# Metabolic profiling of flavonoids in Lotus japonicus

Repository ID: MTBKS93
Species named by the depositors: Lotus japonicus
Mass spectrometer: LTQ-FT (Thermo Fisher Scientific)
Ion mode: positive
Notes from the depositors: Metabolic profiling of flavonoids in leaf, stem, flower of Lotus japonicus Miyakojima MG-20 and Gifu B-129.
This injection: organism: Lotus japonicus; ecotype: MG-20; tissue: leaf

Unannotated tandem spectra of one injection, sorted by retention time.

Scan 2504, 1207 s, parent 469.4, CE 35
235.2 <0.47>;
313.1 <0.22>;
314.0 <0.47>;
322.1 <0.09>;
339.4 <0.13>;
340.3 <0.11>;
350.1 <0.09>;
355.0 <0.07>;
356.1 <0.10>;
372.9 <1.00>;
374.2 <0.24>;
423.2 <0.18>;
424.0 <0.32>;
425.0 <0.16>;
425.9 <0.11>;
427.8 <0.12>;
428.8 <0.07>;
434.2 <0.07>;
446.3 <0.07>;
451.1 <0.16>;
452.1 <0.20>;
453.0 <0.17>

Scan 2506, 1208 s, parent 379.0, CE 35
309.9 <1.00>;
310.9 <0.14>;
312.0 <0.29>

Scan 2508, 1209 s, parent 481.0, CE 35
438.0 <0.26>;
439.0 <0.13>;
439.9 <1.00>;
440.9 <0.16>;
455.6 <0.04>;
456.8 <0.05>;
457.6 <0.14>

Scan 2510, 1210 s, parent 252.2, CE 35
207.1 <1.00>;
208.1 <0.10>

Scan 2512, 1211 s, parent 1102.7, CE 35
339.2 <0.04>;
485.3 <0.12>;
486.2 <0.08>;
504.2 <0.05>;
607.2 <0.07>;
632.3 <0.04>;
647.2 <0.20>;
648.3 <0.08>;
665.3 <1.00>;
666.3 <0.34>;
667.2 <0.07>;
834.4 <0.04>;
859.3 <0.04>;
891.7 <0.08>;
892.4 <0.14>;
893.3 <0.07>;
988.4 <0.04>;
1043.4 <0.39>;
1044.4 <0.22>;
1045.6 <0.05>;
1083.5 <0.17>;
1084.6 <0.12>

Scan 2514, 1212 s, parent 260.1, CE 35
98.0 <1.00>;
99.1 <0.07>;
140.0 <0.07>;
185.1 <0.03>;
218.1 <0.02>;
242.2 <0.31>;
243.2 <0.07>;
250.8 <0.03>

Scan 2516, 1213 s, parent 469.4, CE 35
235.3 <1.00>;
289.1 <0.15>;
297.2 <0.18>;
313.0 <0.23>;
314.0 <0.60>;
324.2 <0.16>;
349.5 <0.16>;
372.3 <0.22>;
373.2 <0.51>;
374.3 <0.18>;
411.0 <0.17>;
413.1 <0.15>;
423.2 <0.17>;
423.9 <0.55>;
425.0 <0.49>;
428.0 <0.22>;
429.1 <0.27>;
430.9 <0.23>;
451.1 <0.52>;
452.1 <0.24>;
453.0 <0.22>;
457.4 <0.18>

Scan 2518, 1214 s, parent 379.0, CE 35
310.0 <1.00>;
311.0 <0.11>;
311.9 <0.28>

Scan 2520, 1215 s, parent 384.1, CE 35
252.1 <1.00>;
253.1 <0.11>;
315.0 <0.04>

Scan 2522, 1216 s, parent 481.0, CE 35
438.0 <0.27>;
439.0 <0.13>;
440.0 <1.00>;
441.0 <0.17>;
455.6 <0.04>;
456.6 <0.03>;
457.5 <0.12>;
458.5 <0.02>

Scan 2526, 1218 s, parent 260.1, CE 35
98.0 <1.00>;
99.1 <0.08>;
122.2 <0.03>;
140.0 <0.06>;
184.9 <0.04>;
218.0 <0.04>;
218.9 <0.03>;
242.1 <0.35>;
243.2 <0.06>

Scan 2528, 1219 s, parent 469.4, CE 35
235.2 <1.00>;
237.2 <0.11>;
297.1 <0.16>;
307.0 <0.15>;
313.1 <0.12>;
314.1 <0.15>;
350.0 <0.13>;
372.6 <0.27>;
405.4 <0.16>;
423.1 <0.49>;
423.9 <0.47>;
425.1 <0.42>;
426.2 <0.19>;
427.9 <0.18>;
428.9 <0.31>;
432.8 <0.14>;
443.9 <0.13>;
448.2 <0.15>;
450.9 <0.24>;
452.0 <0.28>;
453.0 <0.20>;
459.8 <0.17>

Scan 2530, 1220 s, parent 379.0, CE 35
310.0 <1.00>;
311.0 <0.13>;
312.0 <0.31>

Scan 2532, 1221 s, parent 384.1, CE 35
252.1 <1.00>;
253.1 <0.11>

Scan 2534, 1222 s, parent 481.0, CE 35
438.0 <0.35>;
439.0 <0.13>;
440.0 <1.00>;
441.0 <0.15>;
455.6 <0.05>;
456.7 <0.03>;
457.5 <0.12>;
458.5 <0.03>

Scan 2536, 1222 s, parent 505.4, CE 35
245.1 <0.11>;
261.2 <0.14>;
271.2 <1.00>;
358.0 <0.40>;
359.1 <0.08>;
371.1 <0.15>;
372.5 <0.08>;
375.2 <0.09>;
411.0 <0.05>;
415.1 <0.05>;
438.1 <0.13>;
457.9 <0.45>;
458.9 <0.10>;
460.1 <0.45>;
464.8 <0.05>;
468.1 <0.07>;
470.1 <0.07>;
477.8 <0.07>;
485.2 <0.09>;
486.2 <0.19>;
487.3 <0.34>;
488.2 <0.09>

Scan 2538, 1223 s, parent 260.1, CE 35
98.0 <1.00>;
99.0 <0.08>;
140.1 <0.09>;
185.0 <0.04>;
218.0 <0.03>;
219.0 <0.03>;
220.1 <0.02>;
242.1 <0.29>;
243.2 <0.05>

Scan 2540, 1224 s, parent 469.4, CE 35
235.3 <1.00>;
236.3 <0.12>;
237.2 <0.13>;
297.2 <0.14>;
314.2 <0.12>;
339.1 <0.63>;
340.2 <0.13>;
365.0 <0.14>;
384.2 <0.12>;
422.3 <0.16>;
423.0 <0.22>;
424.0 <0.32>;
425.2 <0.38>;
427.5 <0.16>;
429.0 <0.21>;
433.0 <0.13>;
434.1 <0.12>;
445.8 <0.18>;
448.9 <0.12>;
451.1 <0.31>;
452.2 <0.25>;
453.2 <0.27>

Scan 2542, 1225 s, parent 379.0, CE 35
309.9 <1.00>;
311.0 <0.14>;
311.9 <0.27>

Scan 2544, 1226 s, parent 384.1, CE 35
137.1 <0.04>;
252.2 <1.00>;
253.1 <0.08>;
314.0 <0.03>;
315.0 <0.09>

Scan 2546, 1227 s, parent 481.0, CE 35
438.0 <0.19>;
439.2 <0.17>;
440.0 <1.00>;
441.0 <0.18>;
455.7 <0.03>;
456.7 <0.04>;
457.6 <0.14>;
458.7 <0.02>

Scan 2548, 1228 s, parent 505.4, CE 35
245.0 <0.06>;
261.2 <0.04>;
271.2 <0.75>;
358.1 <0.12>;
371.0 <0.06>;
372.3 <0.06>;
398.1 <0.06>;
399.9 <0.05>;
438.0 <0.10>;
439.1 <0.04>;
457.9 <1.00>;
458.9 <0.31>;
460.0 <0.56>;
460.9 <0.04>;
463.5 <0.06>;
468.0 <0.04>;
477.6 <0.04>;
482.8 <0.05>;
486.1 <0.19>;
487.2 <0.22>;
488.1 <0.06>;
495.3 <0.06>

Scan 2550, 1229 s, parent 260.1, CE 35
98.0 <1.00>;
99.0 <0.06>;
122.0 <0.03>;
140.1 <0.05>;
184.9 <0.05>;
218.0 <0.02>;
218.9 <0.03>;
220.0 <0.04>;
242.1 <0.27>;
243.1 <0.04>

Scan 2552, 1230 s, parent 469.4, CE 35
235.2 <0.39>;
237.2 <0.09>;
297.2 <0.14>;
337.2 <0.06>;
339.0 <1.00>;
340.0 <0.25>;
340.9 <0.14>;
373.0 <0.08>;
412.8 <0.07>;
415.5 <0.08>;
423.1 <0.11>;
424.0 <0.14>;
425.1 <0.27>;
427.1 <0.06>;
427.9 <0.12>;
428.9 <0.18>;
434.0 <0.10>;
448.8 <0.11>;
451.3 <0.19>;
452.3 <0.16>;
453.2 <0.15>;
460.3 <0.10>

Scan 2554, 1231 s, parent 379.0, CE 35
310.0 <1.00>;
311.0 <0.13>;
312.0 <0.26>

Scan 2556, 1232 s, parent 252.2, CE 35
207.1 <1.00>;
208.0 <0.13>;
208.9 <0.02>;
211.0 <0.02>

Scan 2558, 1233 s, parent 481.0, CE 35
438.0 <0.18>;
439.1 <0.16>;
440.0 <1.00>;
441.0 <0.15>;
455.4 <0.03>;
456.5 <0.04>;
457.5 <0.16>

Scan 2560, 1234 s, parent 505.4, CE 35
271.3 <0.83>;
310.1 <0.08>;
381.3 <0.05>;
406.9 <0.05>;
417.0 <0.08>;
431.1 <0.05>;
432.1 <0.05>;
438.0 <0.20>;
456.5 <0.05>;
457.9 <1.00>;
459.0 <0.37>;
460.0 <0.53>;
462.9 <0.05>;
463.8 <0.07>;
464.7 <0.06>;
467.4 <0.04>;
470.2 <0.05>;
483.2 <0.06>;
484.8 <0.04>;
486.0 <0.10>;
487.1 <0.18>;
488.1 <0.07>

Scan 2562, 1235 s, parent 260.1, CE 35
98.1 <1.00>;
99.1 <0.06>;
122.1 <0.02>;
140.2 <0.06>;
185.0 <0.06>;
217.9 <0.04>;
219.0 <0.03>;
220.1 <0.03>;
242.2 <0.30>;
243.2 <0.06>

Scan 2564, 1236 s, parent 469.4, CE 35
235.2 <1.00>;
297.0 <0.14>;
336.3 <0.14>;
337.2 <0.24>;
339.1 <0.52>;
361.1 <0.19>;
410.7 <0.25>;
419.4 <0.24>;
421.4 <0.15>;
423.1 <0.31>;
424.0 <0.30>;
425.0 <0.37>;
427.8 <0.41>;
429.0 <0.40>;
433.1 <0.22>;
434.0 <0.21>;
438.8 <0.19>;
451.0 <0.23>;
452.1 <0.27>;
452.9 <0.29>;
457.2 <0.19>;
461.7 <0.19>
